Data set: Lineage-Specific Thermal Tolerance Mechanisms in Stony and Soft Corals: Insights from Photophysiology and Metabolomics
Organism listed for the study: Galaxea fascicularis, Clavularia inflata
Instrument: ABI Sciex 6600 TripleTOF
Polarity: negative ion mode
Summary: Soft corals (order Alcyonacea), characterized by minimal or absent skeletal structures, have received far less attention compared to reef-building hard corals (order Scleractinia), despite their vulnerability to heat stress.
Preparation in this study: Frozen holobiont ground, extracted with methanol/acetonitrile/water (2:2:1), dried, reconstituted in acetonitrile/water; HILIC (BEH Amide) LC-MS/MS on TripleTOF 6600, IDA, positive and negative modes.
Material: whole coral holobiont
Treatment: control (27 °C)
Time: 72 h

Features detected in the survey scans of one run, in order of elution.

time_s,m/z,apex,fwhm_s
295,411.162,8.3e5,6
295,399.162,2.3e6,7
295,316.071,1.7e6,7
296,245.114,8.9e6,3
296,195.045,1.7e6,3
297,192.051,3.5e6,5
297,233.114,1.8e6,4
297,211.098,7.4e6,4
297,167.108,5.8e6,3
297,82.041,5.0e6,19
297,458.083,8.9e5,5
297,382.097,6.8e5,6
298,99.020,9.9e6,7
298,442.106,9.9e5,5
298,126.020,9.6e5,25
298,116.035,7.8e5,17
299,367.105,6.4e6,8
299,366.109,1.7e6,8
299,299.006,9.9e5,22
299,239.079,6.4e5,3
299,82.030,3.1e6,28
299,120.009,1.3e6,3
299,138.020,1.2e6,5
300,130.051,1.9e6,18
300,191.067,1.8e6,10
300,163.025,1.7e6,21
300,103.004,1.4e6,37
300,303.156,1.2e6,3
300,444.068,1.1e6,7
300,111.009,9.5e5,5
300,324.130,9.3e5,5
300,242.067,8.3e5,18
300,164.035,6.4e5,45
300,197.808,5.5e6,5
300,195.811,4.8e6,5
300,215.033,3.3e6,6
300,286.078,3.2e6,5
300,175.025,2.8e6,17
300,199.805,2.8e6,5
300,224.033,2.6e6,3
300,176.057,2.6e6,3
300,174.041,2.4e6,10
300,101.024,2.3e6,17
300,302.056,1.9e6,5
300,192.959,1.8e6,5
300,198.045,1.5e6,4
300,161.046,1.5e6,18
300,142.051,1.4e6,24
300,176.981,1.4e6,5
300,134.895,1.3e6,5
300,179.056,1.1e6,9
300,185.057,1.0e6,15
300,217.030,9.5e5,5
300,136.991,9.5e5,5
300,156.030,8.3e5,17
300,166.051,7.4e5,4
300,196.038,7.0e5,5
300,216.051,6.5e5,19
300,528.260,6.1e5,9
301,667.140,6.0e6,3
301,243.992,1.8e6,9
301,325.097,1.4e6,3
301,116.072,8.2e5,11
301,269.063,7.7e5,5
302,294.119,9.7e6,3
302,113.024,1.2e6,14
302,357.115,1.2e6,3
302,96.960,7.8e5,3
302,180.981,7.8e5,3
302,482.169,7.7e5,4
302,398.167,6.6e5,4
303,253.093,1.1e7,4
303,441.142,3.2e6,4
303,330.096,2.0e6,5
303,313.114,1.1e6,4
303,440.146,8.3e5,3
303,332.093,7.3e5,4
303,289.070,1.3e6,4
304,301.177,2.7e6,3
304,195.811,2.6e6,3
304,486.250,1.7e6,3
304,227.140,1.4e6,3
304,290.088,6.1e5,5
306,162.041,2.9e6,4
306,133.992,1.2e6,3
306,177.982,8.8e5,3
306,194.906,3.7e6,5
306,205.000,2.1e6,40
306,419.156,1.1e6,3
306,158.094,7.1e5,3
307,236.068,7.1e5,5
308,360.017,6.4e5,22
309,181.072,1.2e6,7
309,102.056,9.5e5,4
310,157.098,2.9e6,6
310,367.207,2.5e6,3
310,254.112,2.4e6,5
310,330.098,2.3e6,5
310,427.216,1.1e6,3
310,99.009,9.4e5,5
310,272.034,9.0e5,3
310,396.124,8.8e5,5
310,304.034,7.8e5,3
310,143.083,6.9e5,5
310,127.051,4.9e6,4
310,314.121,2.8e6,5
310,178.044,1.7e6,15
310,472.110,7.9e5,5
310,209.042,7.7e5,4
311,315.039,9.1e5,5
311,182.032,8.6e5,4
312,87.020,5.6e6,28
312,331.071,5.1e6,3
312,168.981,6.1e5,4
312,90.010,3.6e6,95
312,259.013,6.9e5,3
314,441.018,7.0e5,7
314,343.037,1.4e6,21
314,195.906,1.2e6,5
314,199.098,1.0e6,4
315,116.929,8.6e6,7
315,194.906,7.4e6,5
315,159.041,3.4e6,5
315,359.015,2.8e6,23
315,374.992,1.3e6,22
315,141.031,1.2e6,6
315,172.958,1.2e6,10
315,117.929,1.1e6,17
316,154.966,1.6e6,4
316,168.015,1.2e6,42
316,99.009,8.6e5,4
316,144.030,2.8e6,4
317,283.029,1.6e6,25
317,183.078,1.4e6,3
317,225.088,8.8e5,3
318,222.044,1.7e6,3
318,102.020,1.1e6,3
318,204.051,8.7e5,4
318,256.094,9.5e6,3
318,407.000,3.0e6,4
318,228.088,1.1e6,3
318,212.104,7.7e5,3
318,396.127,6.9e5,7
319,265.094,3.0e6,3
319,229.108,2.5e6,3
319,122.976,2.3e6,2
319,217.083,1.2e6,4
319,268.094,7.9e5,3
319,105.019,7.7e5,19
319,203.067,6.5e5,7
320,295.119,1.1e7,4
320,251.129,5.7e6,4
320,302.056,1.6e6,8
320,311.122,1.2e6,7
320,72.993,9.9e5,50
320,327.087,9.2e5,6
320,145.064,8.7e5,4
320,475.103,6.6e5,11
320,441.142,6.3e5,3
320,226.057,7.7e6,11
320,311.110,5.8e6,5
320,243.992,5.7e6,8
320,398.167,5.5e6,4
320,289.070,3.7e6,4
320,242.035,3.6e6,9
320,145.014,2.4e6,9
320,101.024,2.2e6,11
320,515.179,1.6e6,3
320,231.099,1.5e6,3
320,291.066,1.3e6,4
320,409.077,1.3e6,7
320,316.089,8.6e5,3
320,420.136,7.9e5,3
320,500.133,7.3e5,6
320,166.048,6.8e5,7
321,242.044,2.6e6,3
321,99.009,1.2e6,8
321,240.015,8.8e5,10
321,387.109,8.7e5,5
322,393.100,1.0e6,9
322,415.095,7.9e5,9
322,491.079,7.3e5,10
322,243.008,1.4e6,4
323,308.060,8.9e5,12
323,202.072,8.8e5,4
324,82.030,3.3e6,26
324,257.060,1.6e6,3
324,452.179,1.1e6,4
324,124.040,9.3e5,41
325,359.968,1.6e6,3
325,384.046,1.3e6,17
325,164.022,8.3e5,3
326,368.069,1.3e6,18
326,185.082,1.0e6,4
326,141.092,6.4e5,3
326,390.063,7.2e5,15
327,112.015,3.6e6,33
328,187.098,3.6e6,3
328,110.025,1.1e6,7
329,232.046,9.6e5,4
